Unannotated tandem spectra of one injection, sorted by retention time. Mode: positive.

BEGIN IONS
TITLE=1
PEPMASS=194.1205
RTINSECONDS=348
77.0370 8
98.9671 9
100.9372 6
107.0487 60
108.0496 8
109.9654 11
113.9136 4
135.0426 100
136.0443 7
149.0467 5
149.1058 8
153.0328 7
163.9072 5
170.9167 7
171.0452 6
173.0240 8
188.9527 7
192.0878 11
END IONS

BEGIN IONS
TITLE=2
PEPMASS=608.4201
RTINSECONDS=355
247.1678 4
357.2778 100
358.2820 36
403.2662 5
412.2716 4
431.2478 17
432.2491 5
449.2551 21
467.2712 13
468.2675 7
END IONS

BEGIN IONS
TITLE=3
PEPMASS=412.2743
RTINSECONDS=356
95.0855 5
119.0860 5
121.1030 6
135.1172 4
147.1166 5
153.0903 4
161.1325 12
167.1056 6
175.1475 9
189.1603 4
202.1701 4
215.1778 9
225.1646 4
243.2134 6
247.1706 8
261.1857 4
275.1984 6
339.2672 9
357.2792 100
358.2813 22
395.2315 9
396.2263 5
END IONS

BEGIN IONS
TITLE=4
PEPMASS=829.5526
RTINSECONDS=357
184.0734 14
415.2840 21
416.2902 6
432.2425 4
433.2566 5
437.1929 52
437.2633 100
438.1979 24
438.2647 16
439.2697 5
455.2676 6
627.8771 5
633.9141 5
757.5156 10
825.5515 4
829.5554 34
END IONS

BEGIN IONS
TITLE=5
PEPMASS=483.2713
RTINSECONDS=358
437.2639 100
438.2670 37
439.2711 10
END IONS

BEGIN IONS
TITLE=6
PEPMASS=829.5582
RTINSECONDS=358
184.0748 13
415.2765 11
437.1921 26
437.2660 100
438.1891 5
438.2635 25
627.9077 4
757.5363 4
825.5522 5
829.5552 22
END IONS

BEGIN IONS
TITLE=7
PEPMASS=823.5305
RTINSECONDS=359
127.0507 6
159.9701 5
184.0722 5
185.0737 5
357.2746 15
415.2820 5
431.2455 38
432.2469 12
436.2700 5
437.2604 41
438.2615 5
445.2548 4
447.2512 5
449.2604 46
450.2590 4
453.3396 5
467.2612 29
468.2687 9
471.2580 5
527.2002 4
579.3649 6
591.8835 6
609.3944 5
610.8859 6
618.3919 6
627.3566 5
627.9074 5
628.3856 4
628.8940 5
657.7737 5
691.0017 6
724.8610 4
757.5119 5
759.1589 5
821.5145 5
823.5419 100
END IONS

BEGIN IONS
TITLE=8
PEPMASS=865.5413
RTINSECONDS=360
179.0447 12
199.1432 7
200.9476 8
234.1254 10
249.1268 7
279.1509 7
284.1585 10
300.2891 8
301.1494 7
305.0833 8
334.7292 11
337.2813 14
358.0532 9
404.1861 7
413.2057 7
414.2708 7
437.2595 29
437.6731 13
438.2701 7
472.1137 9
473.2424 100
474.2403 31
475.2372 56
475.3052 12
476.2495 8
479.2682 7
522.2524 9
557.3911 11
628.3971 8
656.3295 7
667.1639 9
714.1138 8
755.2089 8
804.4538 8
808.5519 7
842.5444 7
END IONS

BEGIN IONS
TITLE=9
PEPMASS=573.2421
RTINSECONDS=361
128.9518 7
168.1422 12
181.1210 10
184.8869 10
224.8754 13
226.9474 9
247.1520 9
247.7589 6
248.9142 12
298.8914 9
316.9066 10
357.2829 9
363.1806 12
380.2437 10
415.2046 9
417.2777 6
434.8838 7
436.7749 5
437.1948 11
437.2640 100
438.0764 7
438.2631 49
449.2629 22
450.2612 18
467.2475 10
468.2657 11
469.2038 8
502.2210 8
505.2519 22
515.2208 22
518.1202 7
519.1794 10
530.2307 9
541.1541 12
550.1755 9
END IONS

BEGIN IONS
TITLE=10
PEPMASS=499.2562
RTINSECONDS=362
128.9498 9
133.0979 10
176.9183 8
195.1371 10
226.9546 9
247.1642 12
280.1585 10
295.9776 11
322.1444 12
323.9455 7
337.2690 10
357.2703 10
415.2744 7
419.2465 14
421.1756 11
428.1425 7
431.2462 6
437.2647 100
438.2729 17
439.2636 6
450.2613 6
455.2730 5
475.2752 8
496.3860 11
497.2285 13
END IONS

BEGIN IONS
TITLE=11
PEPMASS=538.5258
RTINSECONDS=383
82.0645 11
83.0587 11
90.9739 6
97.0998 9
121.0998 9
128.9526 29
132.0997 11
142.1600 8
145.0089 13
179.1148 13
182.1925 8
183.1532 11
200.9497 40
200.9762 9
205.0895 8
209.1101 7
228.1302 6
242.9451 14
252.2674 9
253.2721 26
256.2663 15
263.1964 9
264.2686 100
265.2790 25
266.2583 11
282.2753 6
283.2577 8
310.9391 11
329.0931 7
340.3416 9
386.3447 11
436.8692 6
467.2937 11
492.5080 9
520.4964 6
536.2261 8
END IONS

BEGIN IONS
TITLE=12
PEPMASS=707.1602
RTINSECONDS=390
83.0596 16
90.9776 7
124.9967 9
158.9626 6
172.0853 10
184.0744 100
184.8877 9
185.0737 9
186.0739 6
224.9270 7
225.1230 7
227.9585 9
284.8844 7
296.8857 8
302.8121 10
322.8871 8
332.9166 6
341.0552 9
349.0564 6
363.8618 11
420.8661 7
422.9056 6
437.1886 15
437.2599 7
504.8777 10
506.2295 8
536.5008 9
548.8676 6
565.5762 11
583.4698 7
614.9952 8
635.4518 6
636.9658 6
640.8408 7
641.5352 12
664.9657 6
END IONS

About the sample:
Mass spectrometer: maXis
Extract: methanol
Time: 72 h anaerobic incubation
Medium: fecal culture medium with bile salts
Run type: medium control
Strain: Lactobacillus gasseri EX336960VC07
Method: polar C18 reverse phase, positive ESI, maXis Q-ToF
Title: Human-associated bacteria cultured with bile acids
